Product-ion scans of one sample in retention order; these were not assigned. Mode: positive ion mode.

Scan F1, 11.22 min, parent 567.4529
175.0151 833
217.1095 125
224.9917 101
231.0805 999
233.0989 144
249.0859 78
308.0839 82
310.3043 78
311.3133 142
386.2958 78
423.0661 89
506.4378 81
525.4290 107
564.5920 97

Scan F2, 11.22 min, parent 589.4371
222.1849 106
244.0980 112
257.1641 105
280.2614 105
283.2645 489
309.1219 127
310.1456 112
334.2423 116
449.2751 999
450.2858 235
494.4409 109
521.4777 114
587.4981 156
589.4422 542

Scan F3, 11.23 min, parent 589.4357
203.0222 105
231.0811 136
232.0750 146
236.1239 106
248.0535 127
283.2660 683
289.0309 115
309.1241 348
449.2753 999
450.2842 188
451.2832 171
466.3110 187
568.4705 137
589.4420 814

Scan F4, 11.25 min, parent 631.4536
189.0432 113
257.2309 102
265.2464 106
279.2277 95
289.0197 103
355.0821 139
360.0392 122
465.2456 116
503.2407 132
563.4642 999
564.4649 344
565.4650 112
590.4329 136
629.4466 778

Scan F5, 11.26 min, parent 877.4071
170.9698 478
181.0428 319
213.0137 368
266.9117 999
268.9146 164
340.9288 366
353.0995 275
533.1387 389
595.2916 300
596.3011 181
617.2221 272
873.6378 670
874.6413 577
875.6396 203

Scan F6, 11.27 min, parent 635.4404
231.0781 132
327.2036 126
437.2915 100
448.2887 97
471.2939 240
509.2795 176
563.4702 157
564.4729 193
565.5336 105
578.3829 141
617.5126 121
620.4249 114
632.6101 111
635.4406 999

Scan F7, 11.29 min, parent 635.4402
207.0972 84
231.0724 121
279.2332 106
298.0419 112
327.0800 90
327.6555 86
471.2728 88
509.2856 89
523.4619 102
551.2797 90
564.4773 174
565.4672 84
633.4980 189
635.4397 999

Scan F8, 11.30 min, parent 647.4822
175.0181 200
187.0715 202
198.0609 175
203.1800 139
225.0928 999
227.0996 203
227.9173 146
229.2127 192
239.1463 160
251.1083 246
293.1538 185
356.1544 141
469.2996 150
647.4880 241

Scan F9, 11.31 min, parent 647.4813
183.0860 116
187.0753 137
188.0815 106
208.0865 115
211.0721 101
211.1079 96
225.0925 999
227.1028 165
233.1050 156
251.1047 193
267.1544 86
291.1398 110
319.1640 86
644.5990 113

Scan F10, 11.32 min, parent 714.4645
239.1807 96
397.2346 80
431.1433 88
453.2252 80
479.2292 90
494.2612 89
557.2783 201
558.3033 101
571.3040 200
572.2983 130
593.3771 296
619.3854 225
697.4314 999
698.4326 473

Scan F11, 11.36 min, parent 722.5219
495.2641 608
496.2691 183
551.3294 999
552.3320 285
553.3330 51
607.3890 681
608.3922 196
609.3981 94
663.4556 200
664.4564 121
685.4344 607
686.4368 106
719.4190 225
720.4196 174

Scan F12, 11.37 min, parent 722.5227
439.2080 44
495.2670 543
496.2670 130
551.3275 999
552.3307 276
607.3906 695
608.3931 263
609.4062 38
663.4512 170
664.4537 101
685.4338 573
686.4351 76
719.4249 222
720.4216 123

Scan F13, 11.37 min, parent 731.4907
417.2541 251
495.2768 264
496.2655 506
551.3298 809
607.3976 266
647.4301 213
686.4413 999
687.4443 969
688.4893 259
689.4557 209
721.3726 263
723.3889 162
728.5071 331
729.4875 236

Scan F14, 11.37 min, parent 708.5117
256.2295 124
341.0128 131
453.2389 132
495.2640 766
496.2795 272
551.3271 759
552.3364 162
579.3456 161
607.3914 999
608.3931 200
687.4424 132
687.5457 128
705.3984 282
706.4020 223

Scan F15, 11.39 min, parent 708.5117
286.1482 141
304.1594 130
495.2742 367
496.2756 184
551.3292 999
552.3284 300
579.3842 154
591.5289 149
607.3801 667
608.3931 432
663.4487 431
664.4589 251
687.4286 159
706.4164 257

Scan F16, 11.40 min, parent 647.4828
181.0654 111
187.0762 330
188.0799 177
197.0987 128
209.0952 186
211.0777 212
221.0986 155
225.0933 999
226.0951 221
227.1080 308
239.1091 295
240.1117 158
251.1086 710
647.4776 227

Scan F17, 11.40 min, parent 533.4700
245.1359 108
256.2647 86
281.2978 67
282.2804 999
284.2977 82
299.3212 224
312.2025 106
359.1714 80
367.3334 64
485.3482 123
515.3562 69
530.4686 110
531.3506 82
533.4739 70

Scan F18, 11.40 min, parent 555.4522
244.1986 290
261.1255 628
276.1495 254
299.1026 258
368.3505 311
373.0865 272
387.2687 254
401.2799 576
402.2825 455
415.3012 650
495.4922 318
535.4369 335
553.4214 279
555.4506 999

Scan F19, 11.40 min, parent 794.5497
168.0022 122
177.1203 96
283.2595 106
495.2667 179
495.3424 93
497.2788 146
551.3253 343
552.3359 112
566.3442 91
607.3862 999
608.4012 213
663.4529 585
664.4583 334
669.6104 100

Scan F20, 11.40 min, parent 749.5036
217.1027 140
495.2673 260
551.3279 179
552.3340 240
581.3064 178
607.3934 999
608.3995 342
663.4518 200
685.4443 184
687.4503 155
689.4894 142
745.5312 182
747.5314 190
749.4980 155

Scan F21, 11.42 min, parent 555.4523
172.9911 75
255.2466 90
261.1335 72
261.2406 94
355.0754 84
357.0641 108
388.3553 106
401.2797 321
402.2858 161
415.2927 271
416.3042 71
474.3191 77
535.5446 74
555.4496 999

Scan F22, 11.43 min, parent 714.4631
185.1329 135
327.0739 215
467.2316 144
479.2319 312
493.2486 186
558.2964 180
571.2970 260
593.3785 658
619.3922 403
620.3951 170
621.3940 176
697.4384 999
698.4482 416
699.4369 140

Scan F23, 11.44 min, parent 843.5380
183.1963 45
255.2124 41
283.2609 44
458.2950 42
503.2469 206
504.2399 77
521.2582 138
564.2357 40
565.2429 999
566.2451 232
567.2479 69
689.3531 41
839.7719 41
843.5477 94

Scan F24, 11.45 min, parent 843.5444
182.1891 70
217.1023 50
309.2757 72
345.1876 44
503.2419 241
504.2470 242
505.2593 45
564.2289 72
565.2432 999
566.2539 254
685.4677 60
719.4043 92
841.7339 47
843.5536 115

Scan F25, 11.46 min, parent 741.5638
204.1830 116
215.0497 100
255.0786 99
337.2807 154
398.3814 87
423.1901 100
551.5155 87
572.2581 94
685.4323 122
685.5072 91
693.0192 131
738.5081 116
739.4760 273
741.5623 999

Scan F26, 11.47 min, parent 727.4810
176.1535 59
318.2397 68
366.2446 71
374.2121 63
423.2885 63
440.2094 67
598.4521 63
625.5507 59
626.5267 66
666.4585 75
675.4042 61
685.4348 530
686.4464 258
727.4816 999

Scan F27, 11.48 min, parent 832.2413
225.0427 212
239.0947 438
281.0542 160
299.0626 486
300.0615 181
355.0696 999
356.0694 263
357.0634 179
359.0333 273
415.0396 180
418.9985 146
429.0935 212
829.6144 586
830.6232 477

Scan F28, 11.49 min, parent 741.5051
168.0022 39
193.0987 44
217.0878 40
267.0009 38
298.1722 41
342.2794 63
442.2371 47
443.2105 48
657.4337 41
686.4464 45
697.4631 54
739.4757 110
739.6042 41
741.5074 999

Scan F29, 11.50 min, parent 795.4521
295.1171 58
332.1200 48
425.7658 41
515.1890 39
591.4911 47
607.4000 45
608.3881 42
663.4473 47
670.4341 98
678.9905 40
774.4736 48
793.5492 65
793.5872 72
795.4443 999

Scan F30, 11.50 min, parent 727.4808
215.0420 65
217.0547 75
263.1262 75
283.2728 193
450.2726 84
489.3108 60
495.2602 74
685.4352 352
686.4344 95
696.4080 60
705.8172 92
711.4462 156
724.6629 60
727.4825 999

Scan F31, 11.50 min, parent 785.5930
196.0180 81
225.0355 95
392.2371 80
410.3030 87
422.1133 75
495.3531 96
551.3389 106
607.4078 122
608.3864 97
669.4010 113
697.4406 79
762.4613 88
783.6094 76
785.5898 999

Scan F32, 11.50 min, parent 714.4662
241.0927 232
353.0917 232
467.2384 242
479.2330 317
571.2974 484
572.2957 206
593.3709 836
594.3864 293
619.3889 427
682.5256 208
697.4408 999
698.4477 442
700.4091 224
712.5794 289

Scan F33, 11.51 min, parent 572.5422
185.1292 182
187.0380 220
217.9536 182
253.0671 172
269.2391 172
270.9908 200
306.2794 266
312.3273 539
313.3280 244
502.4965 999
505.4584 248
505.4944 144
539.3145 208
554.5304 342

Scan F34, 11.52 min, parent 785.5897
165.0947 91
255.2393 70
307.2664 74
445.2736 80
454.2279 93
495.2566 68
523.3026 68
543.2610 77
574.3721 100
597.4745 69
669.4081 75
769.6813 94
783.5504 97
785.5853 999

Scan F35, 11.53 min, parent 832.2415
225.0435 164
239.0974 400
281.0512 232
285.0075 116
299.0627 390
355.0704 999
356.0708 341
357.0653 158
359.0276 310
360.0305 115
415.0366 386
429.0927 157
489.0537 131
829.6223 146

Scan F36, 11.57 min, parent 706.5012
244.1633 190
285.9975 172
327.0802 200
342.2230 194
356.0643 190
357.0659 271
377.3016 184
453.2143 591
579.3618 999
580.3652 559
626.3173 196
650.4323 192
703.5179 192
706.4966 341

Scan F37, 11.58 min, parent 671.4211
280.2604 56
287.2701 54
350.2776 90
391.2772 74
501.2972 111
518.3735 54
603.4582 61
604.5418 64
611.4274 64
616.4793 66
652.4542 108
669.4970 61
669.5787 74
671.4191 999

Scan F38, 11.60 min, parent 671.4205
225.1036 92
233.1749 63
271.2437 81
283.2654 74
302.1660 81
307.0680 83
347.2625 67
374.1869 62
398.1668 66
572.4702 70
615.5630 64
669.5728 68
669.7214 98
671.4202 999

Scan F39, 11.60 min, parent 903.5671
221.0855 151
239.0959 448
266.9926 112
281.0534 215
299.0650 313
341.0164 148
355.0683 999
356.0677 142
359.0269 434
415.0356 282
429.0899 540
489.0617 145
625.2597 217
626.2795 138

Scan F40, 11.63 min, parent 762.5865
453.2129 136
520.3421 166
579.3591 195
580.3693 125
591.3417 193
592.3406 207
593.3413 177
606.4609 237
621.5626 133
649.4504 128
650.4517 265
651.4702 127
706.6257 462
762.5837 999

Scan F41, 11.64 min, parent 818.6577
221.0793 113
233.1754 121
256.2358 136
274.0644 121
281.2548 151
283.2621 299
309.2755 213
310.2754 245
662.5283 217
663.5259 121
706.5428 160
707.5165 232
709.4659 201
818.6548 999

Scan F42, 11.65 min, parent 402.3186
206.0256 147
273.2506 100
280.0803 73
321.3234 83
342.2141 101
345.1658 94
347.1516 84
350.1936 54
355.1664 83
355.2112 125
402.3167 999

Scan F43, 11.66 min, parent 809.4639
221.0916 97
247.1412 75
273.1638 118
283.0856 78
447.2312 77
474.1908 113
543.3452 131
570.3913 109
672.3157 92
676.3365 119
684.4317 81
729.3979 95
765.4134 87
809.4703 999

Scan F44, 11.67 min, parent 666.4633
219.1750 428
232.1042 219
291.2422 182
301.0525 211
349.2922 225
386.3448 227
495.2774 291
501.2963 231
505.3473 186
523.2947 381
584.3918 184
649.4319 999
650.4313 440
663.4380 201

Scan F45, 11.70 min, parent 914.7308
239.0982 105
240.0944 60
307.2642 533
308.2683 159
309.2792 999
310.2821 154
311.2843 58
341.0265 50
357.0662 109
358.0693 79
431.0857 105
911.6169 55
913.2162 55
914.7289 114

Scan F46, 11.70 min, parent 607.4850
193.0953 141
215.0461 673
271.1095 999
284.2947 148
287.1911 120
385.2294 146
509.3188 122
518.4323 130
525.2742 137
604.5895 130
604.9125 144
605.4420 144
605.5233 130
605.5988 129

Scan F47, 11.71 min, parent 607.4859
187.0254 106
215.0488 999
216.0453 185
260.2435 104
270.1685 146
271.1107 439
272.1096 110
289.1256 121
405.2858 109
408.9885 119
453.4131 113
537.2973 115
569.4608 124
571.1767 116

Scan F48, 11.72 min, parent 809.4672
223.1163 28
273.1788 31
283.2598 23
305.1664 24
311.2891 29
318.2257 28
347.3351 22
373.2082 27
459.2107 26
485.3326 23
500.4018 23
649.3250 26
805.5934 32
809.4719 999

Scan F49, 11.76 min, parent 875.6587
271.1851 31
307.2622 90
309.2788 43
310.2786 78
444.7494 31
477.1532 36
525.3345 36
535.2541 29
593.2701 36
646.5125 40
816.6806 29
872.1555 30
873.6402 49
875.6602 999

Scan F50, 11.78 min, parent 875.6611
227.2048 15
263.1178 15
308.2682 41
309.2768 74
310.2811 49
311.2836 23
390.2688 17
575.4755 14
704.5737 15
772.3052 16
843.5975 16
844.5989 21
873.5310 16
875.6603 999

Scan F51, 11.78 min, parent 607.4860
215.0468 999
216.0500 246
217.0524 54
218.1505 75
250.2533 58
255.2297 59
263.0734 67
271.1089 821
272.1074 89
323.1867 59
344.9757 69
345.0180 63
561.3033 56
605.3950 157

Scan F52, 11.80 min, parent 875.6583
233.1727 24
271.1053 19
307.2652 30
309.2801 96
310.2820 41
349.1921 24
352.2922 26
593.2622 25
609.2590 20
805.4880 23
810.4761 35
872.1795 23
873.0728 21
875.6603 999

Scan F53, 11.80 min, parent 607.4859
187.0159 72
215.0467 999
216.0549 149
217.0494 53
271.1117 792
272.1117 150
273.1134 52
289.1220 112
355.2261 66
423.2346 63
443.2633 57
491.4355 50
507.2739 58
569.4686 70

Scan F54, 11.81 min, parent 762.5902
245.1110 43
362.1984 55
390.1925 52
426.8620 41
484.3178 48
605.4679 41
606.4772 40
607.4771 53
632.4509 48
650.4661 244
651.4631 137
660.5215 51
706.6440 44
762.5918 999

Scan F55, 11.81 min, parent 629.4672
207.0279 80
225.0359 101
243.1031 84
266.9956 127
349.1579 224
355.0670 158
359.2245 115
429.2870 81
430.3960 84
433.2411 98
489.3070 581
490.3175 146
495.4604 85
629.4723 999

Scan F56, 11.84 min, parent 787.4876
453.2150 256
479.2346 290
551.3258 131
557.2766 289
579.3690 183
583.3026 238
635.3481 144
683.4198 999
684.4295 231
685.4328 133
783.5786 141
783.8757 128
785.4965 167
785.5885 170

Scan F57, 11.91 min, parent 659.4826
201.0372 107
360.3339 88
361.2759 99
493.4095 76
495.2737 78
551.3350 92
567.5040 75
580.5085 81
591.4950 999
592.5087 239
593.4932 92
656.9788 81
657.5162 73
657.9550 76

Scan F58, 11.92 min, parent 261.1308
181.0825 141
192.1229 44
215.0996 134
235.0874 111
259.1201 155
261.1309 999

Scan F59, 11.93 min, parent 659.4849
201.0289 148
209.0936 72
220.1280 74
231.1156 75
279.0779 132
301.2852 75
301.9448 76
372.3712 82
591.4942 999
592.4968 580
593.4883 117
594.5068 103
619.3907 92
626.4143 68

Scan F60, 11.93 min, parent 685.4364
225.0509 95
239.1000 100
299.0637 96
341.0189 265
342.0306 98
351.2513 94
355.0731 157
359.0306 374
390.2432 107
400.9845 93
429.0837 116
431.1060 96
505.3333 137
685.4333 999

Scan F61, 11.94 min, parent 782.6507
251.2014 44
258.0921 48
307.2627 999
308.2673 219
309.2796 963
310.2772 46
355.0663 52
448.2892 48
496.3373 44
507.2290 51
613.8982 55
640.4379 44
737.4946 57
779.6577 52

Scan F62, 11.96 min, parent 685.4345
225.0394 145
247.2433 67
281.2468 83
285.0074 82
309.2806 92
323.1398 91
326.2160 77
341.0131 78
359.0276 110
430.0871 93
505.3473 210
525.3603 74
683.4798 89
685.4314 999

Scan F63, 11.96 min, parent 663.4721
177.1229 467
212.1154 256
219.1727 999
245.0950 544
251.1044 302
279.0763 296
297.0844 350
301.0645 449
301.1516 479
483.2627 861
499.3108 807
551.3229 362
592.4996 633
593.4891 386

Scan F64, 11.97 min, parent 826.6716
247.2366 91
285.1006 154
299.1583 91
307.2612 999
308.2611 200
309.2792 922
310.2823 270
397.2173 117
532.4209 85
660.4032 85
670.3969 111
697.1014 88
823.4828 786
824.4866 424

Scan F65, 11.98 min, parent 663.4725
177.1455 310
219.1752 999
241.0837 365
245.0920 967
279.0784 353
301.0594 351
301.9125 249
425.1860 281
483.2643 912
499.3207 412
551.3199 230
592.5123 306
603.5167 251
661.5519 262

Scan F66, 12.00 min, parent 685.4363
225.0441 54
230.9824 60
283.2788 86
355.0656 80
357.0727 58
360.0302 78
431.0934 79
487.3110 56
505.3420 273
563.4990 103
564.5125 68
665.4579 150
681.4838 55
685.4354 999

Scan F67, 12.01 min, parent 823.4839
183.1240 55
245.1129 61
307.2566 152
309.2793 162
448.2431 55
501.2005 51
600.1600 59
670.1030 54
773.3269 54
819.6628 76
820.6515 142
821.0417 58
821.6563 67
823.4833 999

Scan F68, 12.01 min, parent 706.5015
207.1227 423
226.0467 556
245.1089 448
325.1967 394
355.0648 659
365.2346 531
371.2372 415
467.3033 456
503.3173 402
591.4929 999
621.4126 415
703.4963 435
704.5884 473
704.6576 514

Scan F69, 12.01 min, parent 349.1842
228.2028 58
240.1010 90
255.0618 60
264.1616 106
288.1656 55
289.1150 95
315.2243 66
330.3273 25
347.1596 35
347.2553 92
349.1844 999

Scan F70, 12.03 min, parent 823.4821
191.1895 50
215.0440 91
237.0792 57
271.1115 63
307.2529 74
310.2813 87
391.1683 62
698.4378 48
707.5256 49
738.5088 46
804.5110 63
819.6663 81
820.7486 61
823.4823 999

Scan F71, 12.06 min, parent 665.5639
219.1750 999
220.1819 304
245.0967 391
251.1100 114
301.0609 295
301.1538 327
302.0638 128
403.3181 70
419.2155 89
483.2611 331
496.2589 75
501.2993 191
551.3172 99
663.5399 82

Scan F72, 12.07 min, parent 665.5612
177.1343 113
219.1745 818
220.1781 178
245.0971 394
301.0610 293
301.1523 148
422.2792 97
483.2612 999
484.2708 161
495.2693 124
501.2930 155
551.3422 101
631.4477 116
663.6014 121

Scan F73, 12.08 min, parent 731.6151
219.1778 75
245.0930 135
281.2663 71
301.1560 128
449.1926 70
477.2329 88
565.3450 66
575.5008 91
589.5175 89
591.5249 141
617.5464 105
729.4109 101
729.6971 66
731.6126 999

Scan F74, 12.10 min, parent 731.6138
184.0757 146
219.1739 175
293.0192 88
301.1530 62
478.2434 87
537.4784 71
563.5136 105
589.5155 124
590.5312 64
591.5192 84
617.5484 153
618.5641 131
729.5643 77
731.6119 999

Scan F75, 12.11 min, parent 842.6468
189.0956 68
225.1369 54
267.0441 64
323.8719 70
498.3766 54
505.4601 54
739.4263 67
780.7463 56
839.4952 273
839.5786 54
840.5117 125
840.6345 165
841.1336 71
842.6479 999

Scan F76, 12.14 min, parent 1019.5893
173.0292 81
183.0093 104
225.0159 274
263.0320 245
281.0390 286
299.0508 999
317.0613 296
443.0937 612
589.5180 102
590.5317 122
591.5359 112
592.5350 99
593.5403 103
603.5305 110

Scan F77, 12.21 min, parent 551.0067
235.9591 722
238.9696 884
240.8358 730
240.9439 915
269.1719 991
283.0037 999
297.9616 676
308.9396 684
324.0978 699
337.0767 692
369.1082 745
381.0300 707
448.8921 699
547.4865 830

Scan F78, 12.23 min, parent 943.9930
253.0643 140
325.9064 145
399.1833 133
492.8496 167
535.3972 133
564.5296 161
577.5156 127
706.1120 167
739.1050 130
775.5929 133
779.5868 141
803.1771 135
803.4064 148
943.9854 999

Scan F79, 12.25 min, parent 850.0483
222.9032 124
318.8796 178
343.1820 147
356.2597 173
529.2473 162
562.1635 167
575.6445 188
589.5396 123
601.3909 138
684.7867 147
695.0921 165
703.5838 124
744.7337 124
807.9977 999

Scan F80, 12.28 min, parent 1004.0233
214.9107 204
266.9204 223
339.2948 187
340.9205 173
399.1910 298
462.7654 177
515.2168 204
641.0459 245
675.2243 191
787.3391 206
896.9877 202
897.4623 175
920.8409 175
943.9836 999

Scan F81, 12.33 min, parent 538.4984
216.0879 698
304.0517 634
315.6746 629
326.3176 534
343.1744 544
355.8083 624
403.7978 513
431.8517 529
433.4790 999
444.7039 597
468.8389 518
475.1028 539
488.3624 507
527.1715 581

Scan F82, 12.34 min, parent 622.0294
214.9219 71
227.9616 94
282.9003 61
350.8168 64
396.9921 75
450.7041 67
462.1475 61
468.7171 65
540.0174 102
542.3481 104
558.0162 64
565.2508 67
582.6154 96
622.0328 999

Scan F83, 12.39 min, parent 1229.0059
212.9579 124
306.8558 117
314.8773 136
323.9249 150
324.9270 149
461.0437 108
600.0994 171
657.3711 104
922.0703 150
1049.7585 137
1087.3828 124
1099.9126 136
1100.3307 117
1229.0057 999

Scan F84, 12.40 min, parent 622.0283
325.2499 76
414.2985 88
438.7090 92
447.8853 72
460.6790 72
461.2209 86
475.7430 87
486.9256 110
501.8390 98
504.8607 82
510.2038 92
540.0130 159
591.2475 85
622.0294 999

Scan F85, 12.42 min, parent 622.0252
364.9370 70
385.7387 72
389.2538 96
393.9543 110
435.9940 91
450.4212 78
452.2673 76
456.0258 70
470.2277 76
519.8140 77
531.5109 74
536.3137 104
604.0956 73
622.0245 999

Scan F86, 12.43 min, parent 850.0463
244.9148 92
444.8202 50
465.7091 62
521.7669 61
570.7293 72
610.6436 53
629.6159 62
632.3524 51
633.9930 52
684.7878 71
707.7836 62
808.0060 999
808.9921 106
809.0293 115

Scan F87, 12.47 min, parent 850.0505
167.9831 139
360.0212 83
501.8168 95
517.6809 105
521.3298 84
532.8256 84
579.5084 90
621.3727 87
629.4258 97
633.0764 77
665.9005 83
695.1836 80
808.0007 999
809.0043 199

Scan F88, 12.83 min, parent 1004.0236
313.2145 75
424.7467 100
580.8745 130
605.8544 114
634.8411 108
696.8746 91
718.6706 83
725.7234 85
735.8915 83
849.6381 116
890.8702 108
943.9925 999
944.1532 100
944.9916 155

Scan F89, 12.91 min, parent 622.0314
320.8586 141
359.8968 83
365.0049 112
417.0026 105
419.9892 99
420.8734 94
428.7934 91
456.8917 104
474.2162 100
477.9874 283
523.9233 117
540.0060 199
540.9977 83
622.0257 999

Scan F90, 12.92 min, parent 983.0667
296.0219 64
555.1454 56
558.6808 92
600.7037 59
631.7323 63
631.9111 63
706.4219 76
723.6661 63
800.8235 143
867.9016 57
922.0153 999
922.8448 87
923.0007 182
924.0214 94

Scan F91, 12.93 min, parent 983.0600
401.4261 110
432.9247 117
622.9597 100
677.3878 130
680.8564 83
703.3687 91
777.1232 137
833.2010 74
887.8790 71
922.0057 999
923.0042 332
924.0001 123
944.0071 143
973.5664 124

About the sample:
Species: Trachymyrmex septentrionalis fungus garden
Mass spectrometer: maXis
Study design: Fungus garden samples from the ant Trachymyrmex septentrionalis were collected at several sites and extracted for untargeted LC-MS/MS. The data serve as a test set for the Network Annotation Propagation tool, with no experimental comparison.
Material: fungus garden
Method: C18 reversed phase, ESI, maXis Q-TOF
Extract: dichloromethane/methanol
Project: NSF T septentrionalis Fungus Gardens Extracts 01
